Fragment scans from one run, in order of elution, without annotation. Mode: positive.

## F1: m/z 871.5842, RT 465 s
[871.5835,100]  [278.2220,1]  [123.0425,1]  [233.1930,1]  [277.2188,1]  [197.0805,1]  [867.6170,1]

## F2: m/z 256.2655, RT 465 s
[256.2658,100]  [88.0771,15]  [213.0376,12]  [102.0915,10]  [137.0956,6]  [214.0413,5]  [158.1538,5]  [179.1103,5]
[111.0487,5]  [74.0605,5]

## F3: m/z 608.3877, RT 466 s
[608.3863,100]  [605.3812,8]  [605.4499,7]  [407.2061,6]  [605.8778,6]  [451.2352,6]  [163.0760,5]  [137.0589,5]
[363.1814,4]  [495.2598,4]  [408.2115,3]  [121.0648,3]  [123.0434,3]  [209.0798,3]  [277.2206,3]  [195.1007,3]
[223.1018,3]  [265.1039,2]

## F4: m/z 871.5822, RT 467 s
[871.5829,100]  [277.2198,1]  [868.6333,1]  [233.1918,1]  [123.0423,1]  [234.1960,1]  [278.2224,1]  [137.0582,1]

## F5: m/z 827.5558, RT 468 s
[827.5569,100]  [277.2180,1]  [209.0791,1]  [123.0421,1]  [824.6104,1]

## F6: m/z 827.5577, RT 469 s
[827.5565,100]  [233.1913,1]  [137.0584,1]  [278.2210,1]

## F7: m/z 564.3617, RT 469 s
[564.3598,100]  [561.3534,6]  [407.2069,6]  [451.2322,5]  [121.0654,5]  [561.8514,3]  [561.4221,3]  [562.3540,3]
[363.1791,3]  [233.1909,2]  [495.2579,2]  [279.1205,2]  [277.2187,2]  [165.0917,2]  [452.2419,1]  [117.0912,1]
[251.1282,1]  [408.2166,1]

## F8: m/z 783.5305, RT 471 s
[783.5302,100]  [123.0420,1]  [184.0763,1]  [781.4772,1]  [278.2215,1]  [780.5530,1]  [181.0831,1]  [163.0721,1]

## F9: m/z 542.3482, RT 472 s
[542.3465,100]  [539.3391,7]  [451.2345,6]  [539.8381,5]  [407.2057,4]  [123.0428,4]  [233.1912,3]  [121.0659,3]
[539.2801,3]  [209.0770,2]  [363.1788,2]  [147.0817,2]  [495.2595,2]  [277.2159,2]  [237.1096,2]  [195.0989,2]
[117.0909,2]  [123.0794,2]

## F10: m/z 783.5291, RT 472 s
[783.5306,100]  [123.0429,2]  [781.4806,2]  [209.0802,1]  [137.0586,1]  [277.2203,1]  [181.0873,1]  [184.0742,1]
[255.1218,1]  [780.5523,1]  [197.0782,1]  [781.5541,1]  [221.1181,1]  [721.4525,1]

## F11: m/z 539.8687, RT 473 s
[407.2087,100]  [123.0437,77]  [363.1852,52]  [121.0650,52]  [165.0905,50]  [451.2345,50]  [495.2597,41]  [181.0871,32]
[233.1915,32]  [209.0786,32]  [195.1007,25]  [331.2137,25]  [157.0194,24]  [313.1979,23]  [123.0809,23]  [137.0588,22]
[393.2310,21]  [321.1306,21]

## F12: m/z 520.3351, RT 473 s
[520.3352,100]  [517.3279,8]  [121.0647,8]  [451.2363,7]  [517.8287,5]  [407.2057,5]  [233.1917,4]  [165.0932,4]
[495.2596,3]  [277.2226,3]  [363.1818,3]  [123.0434,3]  [518.3338,2]  [517.3950,2]  [133.0871,2]  [87.0456,2]
[147.0788,2]  [452.2419,2]

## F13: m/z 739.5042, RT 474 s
[739.5034,100]  [123.0427,2]  [736.5418,1]  [179.0691,1]  [195.0996,1]  [337.1042,1]  [137.0573,1]  [255.1232,1]
[737.5463,1]  [193.0842,1]  [113.0646,1]  [163.0765,1]  [223.0936,1]  [233.1956,1]  [277.2166,1]  [181.0859,1]
[234.1941,1]  [267.1239,1]

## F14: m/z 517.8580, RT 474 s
[515.3947,100]  [451.2345,16]  [407.2074,13]  [121.0665,13]  [123.0424,12]  [495.2621,8]  [233.1941,7]  [363.1841,6]
[237.1104,6]  [197.0816,6]  [181.0853,6]  [255.1245,6]  [149.0985,5]  [277.2217,4]  [325.1616,4]  [122.0674,4]
[255.1607,4]  [452.2335,4]

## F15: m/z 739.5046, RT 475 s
[739.5054,100]  [137.0584,3]  [123.0437,2]  [195.0998,2]  [209.0825,1]  [255.1222,1]  [737.4740,1]  [197.0817,1]
[123.0816,1]  [191.0688,1]  [267.1286,1]  [223.0946,1]  [397.1879,1]  [239.1253,1]  [309.1735,1]  [737.4011,1]
[736.5353,1]  [237.1114,1]

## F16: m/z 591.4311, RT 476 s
[411.3664,100]  [412.3702,37]  [589.4334,15]  [413.3745,7]  [123.0427,6]  [365.1345,5]  [121.0674,4]  [181.0830,4]
[193.0851,3]  [197.0815,3]  [209.0805,3]  [255.1224,3]  [329.1592,3]  [311.1505,3]  [137.0969,3]  [105.0698,3]
[237.1103,3]  [589.3756,3]

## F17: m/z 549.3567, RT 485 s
[549.3565,100]  [407.2087,5]  [547.3640,5]  [451.2350,5]  [495.2631,4]  [123.0437,4]  [121.0654,4]  [546.3426,3]
[233.1885,3]  [97.0648,3]  [546.8467,3]  [197.0782,2]  [165.0915,2]  [277.2164,2]  [122.0698,2]  [147.0826,2]
[149.0974,2]  [363.1818,2]

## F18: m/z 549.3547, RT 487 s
[549.3559,100]  [547.3712,18]  [123.0424,14]  [255.1255,13]  [407.2056,10]  [137.0597,10]  [197.0789,9]  [363.1790,9]
[451.2358,9]  [337.1021,9]  [209.0807,8]  [181.0828,8]  [546.3466,8]  [215.1246,7]  [195.1012,7]  [123.0821,6]
[547.2852,6]  [233.1885,6]

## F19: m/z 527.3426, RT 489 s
[527.3417,100]  [123.0429,11]  [121.0648,7]  [181.0869,7]  [525.3832,6]  [197.0817,5]  [267.1255,5]  [407.2048,5]
[451.2389,5]  [123.0802,5]  [195.1004,4]  [109.1033,4]  [237.1093,4]  [137.0949,4]  [495.2608,4]  [137.0585,4]
[525.3270,3]  [496.2694,3]

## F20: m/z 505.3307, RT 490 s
[505.3296,100]  [502.3119,7]  [503.3883,6]  [451.2394,6]  [121.0669,6]  [249.1131,5]  [115.0751,5]  [407.2022,5]
[177.1269,5]  [502.8282,5]  [223.1008,4]  [165.0893,4]  [209.0800,4]  [452.2382,4]  [147.0797,4]  [253.1825,4]
[363.1838,4]  [389.3069,4]

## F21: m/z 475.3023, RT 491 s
[307.1117,100]  [251.0482,97]  [363.1747,72]  [364.1777,18]  [308.1146,15]  [252.0521,12]  [123.0428,9]  [211.0936,7]
[197.0807,6]  [365.1848,6]  [309.1242,6]  [193.0827,5]  [95.0870,5]  [419.2331,5]  [137.0986,5]  [473.3601,5]
[181.0827,4]  [255.1223,4]

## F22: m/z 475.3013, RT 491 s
[251.0504,100]  [307.1120,91]  [363.1760,66]  [252.0528,19]  [308.1153,14]  [364.1757,14]  [123.0432,10]  [123.0810,10]
[181.0883,9]  [197.0813,8]  [473.3299,5]  [255.1253,5]  [97.0622,5]  [137.0570,5]  [261.1103,4]  [137.0984,4]
[163.0773,4]  [271.1140,4]

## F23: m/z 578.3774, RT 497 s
[578.3771,100]  [123.0425,9]  [181.0817,6]  [197.0820,6]  [407.2108,6]  [575.4192,5]  [265.1445,4]  [123.0828,4]
[451.2332,4]  [295.1539,4]  [121.0642,4]  [137.0590,4]  [575.3766,4]  [295.1160,4]  [179.0679,4]  [165.0937,3]
[495.2624,3]  [223.0926,3]

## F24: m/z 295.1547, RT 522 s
[102.0915,100]  [237.1112,63]  [295.1532,40]  [123.0841,31]  [83.0862,31]  [179.0704,27]  [280.3017,26]  [130.1206,24]

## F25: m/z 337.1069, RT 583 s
[337.1075,100]  [193.0843,71]  [135.1169,69]  [277.1483,57]  [109.0650,54]  [107.0857,53]  [81.0703,51]  [95.0883,50]
[97.0658,49]  [221.1199,49]  [149.1315,47]  [191.1847,42]  [123.0814,41]  [209.0823,40]  [121.1010,37]  [123.0426,37]
[114.0908,36]  [83.0854,34]

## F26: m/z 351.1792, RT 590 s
[351.1812,100]  [349.1979,83]  [86.0970,82]  [123.0423,58]  [293.1336,58]  [235.1336,53]  [123.0806,48]  [284.2971,44]
[209.0795,43]  [293.1745,42]  [291.1250,41]  [223.0965,41]  [181.0830,41]  [193.0832,38]  [163.0757,31]  [291.1517,31]
[263.1635,30]  [235.0943,30]

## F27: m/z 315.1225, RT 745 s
[149.0594,100]  [105.0337,46]  [150.0630,11]  [174.9000,6]  [192.9099,5]  [172.9888,4]  [190.9995,4]  [106.0381,4]
[210.9235,4]  [175.0268,3]  [248.8967,3]  [149.0993,3]  [156.8908,3]  [230.8918,3]  [171.0351,3]  [220.9031,2]
[151.0637,2]

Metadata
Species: Homo sapiens
Acquired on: maXis
Material: milk feed
Method: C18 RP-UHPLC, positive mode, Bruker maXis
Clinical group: preterm infant
Dataset: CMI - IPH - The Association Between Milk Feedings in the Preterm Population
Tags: human, preterm infant, breastmilk, fecal, IPH
Repository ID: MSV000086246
